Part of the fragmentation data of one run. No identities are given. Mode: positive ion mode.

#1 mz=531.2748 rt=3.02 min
119.0861 158
133.0650 54
195.0360 52
235.1485 27
263.1276 46
307.1176 42
371.0553 101
397.2015 73
411.1818 66
531.2744 999

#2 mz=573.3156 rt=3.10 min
133.1009 28
161.1326 212
195.0360 57
217.0169 94
379.2823 999
573.3210 329

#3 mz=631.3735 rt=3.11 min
59.0633 82
161.1328 62
195.0366 44
217.0181 47
379.2832 167
532.2768 20
546.3503 21
573.3192 266
614.1830 29
631.3762 999

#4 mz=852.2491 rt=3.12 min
184.0731 24
379.2796 22
532.2796 22
557.1708 23
573.3130 54
614.1776 23
616.1775 741
631.1732 131
631.3785 653
852.2521 999

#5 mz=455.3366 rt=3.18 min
309.2109 265
323.2247 110
327.2215 999
327.2903 180
341.2361 360
345.2310 80
383.2476 152
443.2690 917
443.3343 69
455.3342 935

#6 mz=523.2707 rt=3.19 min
217.0170 186
238.9994 401
309.2119 108
327.2208 326
341.2367 119
345.2363 80
383.2582 76
443.2675 364
455.3340 999
523.2693 174

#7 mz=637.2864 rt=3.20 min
443.2668 83
455.3346 110
503.2403 331
517.2549 120
523.3586 95
577.2739 605
581.2426 96
619.0167 113
629.4045 999
629.4788 941

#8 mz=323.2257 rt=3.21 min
56.9710 25
155.0488 18
228.2317 588
269.0039 27
309.3369 22
310.1770 29
310.2513 100
310.3103 734
323.2260 999

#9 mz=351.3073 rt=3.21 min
228.2325 83
310.3105 149
323.2263 211
333.3010 17
341.2367 618
351.3087 999

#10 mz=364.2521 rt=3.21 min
228.2318 32
255.2595 27
310.3111 66
323.2256 350
329.2965 151
341.2370 539
347.3063 77
351.3085 999
359.2485 39

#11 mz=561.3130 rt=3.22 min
217.0179 999
232.9850 63
250.9943 126
269.0047 237
341.2388 98
367.2822 64
411.0497 83
471.0218 63
517.2527 919
561.3062 172

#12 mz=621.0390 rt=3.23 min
217.0182 999
250.9964 93
269.0083 160
411.0467 135
427.0144 378
445.0246 298
517.2559 953
519.2903 160
603.0316 414
621.0406 657

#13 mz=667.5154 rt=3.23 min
217.0183 148
269.0031 75
309.2098 123
327.2212 100
427.0114 84
445.0241 243
517.2562 204
603.0259 130
621.0432 264
667.5185 999

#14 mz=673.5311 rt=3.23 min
217.0195 61
309.2125 91
327.2230 196
329.2436 107
445.0222 144
517.2563 135
603.0312 75
621.0458 79
667.5185 999
673.5356 110

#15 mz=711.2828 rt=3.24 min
327.2219 47
329.2442 92
342.9179 50
367.2825 83
427.0125 496
445.0225 653
621.0419 51
667.5216 354
673.5307 58
711.2853 999

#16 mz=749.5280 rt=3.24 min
342.9182 69
360.9263 52
367.2815 66
427.0102 221
445.0201 999
651.1409 38
667.5177 132
689.5020 127
711.2830 965
711.4875 151

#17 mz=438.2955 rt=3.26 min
59.0628 26
149.0243 23
169.0262 981
177.1098 24
195.0356 23
239.1492 261
415.2053 28
421.2722 999
421.3550 161
438.2967 173

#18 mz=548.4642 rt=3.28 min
169.0268 153
251.2012 482
279.2325 999
421.2716 672
438.2965 167
438.3752 250
446.0277 116
531.2750 250
531.4415 971
548.4681 955

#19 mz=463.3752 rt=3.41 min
139.0750 35
165.0537 23
177.0910 142
284.2956 999
399.3652 57
403.3599 79
417.3738 66
427.3592 83
445.3685 362
463.3786 432

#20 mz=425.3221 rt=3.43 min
149.0232 522
167.0346 83
195.0373 211
196.0398 114
197.0407 195
279.1601 62
373.0613 70
390.9687 62
391.2856 284
425.3248 999

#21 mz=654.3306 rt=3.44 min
184.0737 86
425.3235 74
560.4101 89
578.4182 999
581.2433 82
637.3068 883
654.3363 199

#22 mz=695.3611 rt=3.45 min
59.0631 41
578.4197 357
580.5376 109
581.2402 80
617.1725 35
635.1877 43
637.2529 30
637.3046 999
654.3308 223
695.3589 326

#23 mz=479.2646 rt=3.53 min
195.0360 124
213.0066 63
247.2442 46
265.2536 84
309.2794 999
371.0528 138
371.3173 374
388.3463 69
405.2309 156
479.2650 718

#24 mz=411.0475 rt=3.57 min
217.0183 999
381.2986 329
411.0468 145

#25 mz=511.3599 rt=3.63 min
323.2235 74
341.2382 135
365.3247 459
441.3172 73
441.3556 38
457.2807 136
462.2682 34
480.2773 144
498.2920 126
511.3610 999

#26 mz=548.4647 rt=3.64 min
251.1990 62
279.2323 135
341.2389 34
365.3245 183
457.2805 85
480.2803 95
498.2902 66
511.3585 999
531.4382 69
548.4655 116

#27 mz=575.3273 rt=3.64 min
217.0178 999
251.2005 23
279.2323 44
365.3244 39
381.2968 69
480.2814 31
511.3597 278
531.4398 44
548.4712 36
575.3271 205

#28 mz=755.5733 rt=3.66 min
323.2256 106
341.2353 76
397.2646 47
415.2729 142
480.2766 39
489.3109 24
663.5234 188
681.5333 194
747.5929 999
755.5710 689

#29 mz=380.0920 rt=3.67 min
267.2681 46
268.2687 50
269.2767 118
287.2850 54
341.3053 153
342.3083 58
343.3115 999
361.3236 407
363.3282 33
378.3453 33

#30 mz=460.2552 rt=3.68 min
323.2271 120
341.2369 149
343.3148 51
361.3221 39
383.3040 999
397.2718 400
460.2596 259

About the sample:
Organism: Mus musculus
Study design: Agouti mouse dams were fed control, Mediterranean or western diets before and during pregnancy and lactation. Plasma lipidomics of offspring at about 10 months of age tests whether prenatal diet changes lipid composition and metabolic risk.
Method: QTOF positive mode
Treatment: western diet (maternal)
Material: plasma
Time: 10.3 months of age
Dataset: Metabolomics Workbench ST000779 - GNPS - Lipidomics pilot project for mice exposure to bisphenol A and high fat diets
Tags: Metabolomics Workbench, ST000779, MS analysis
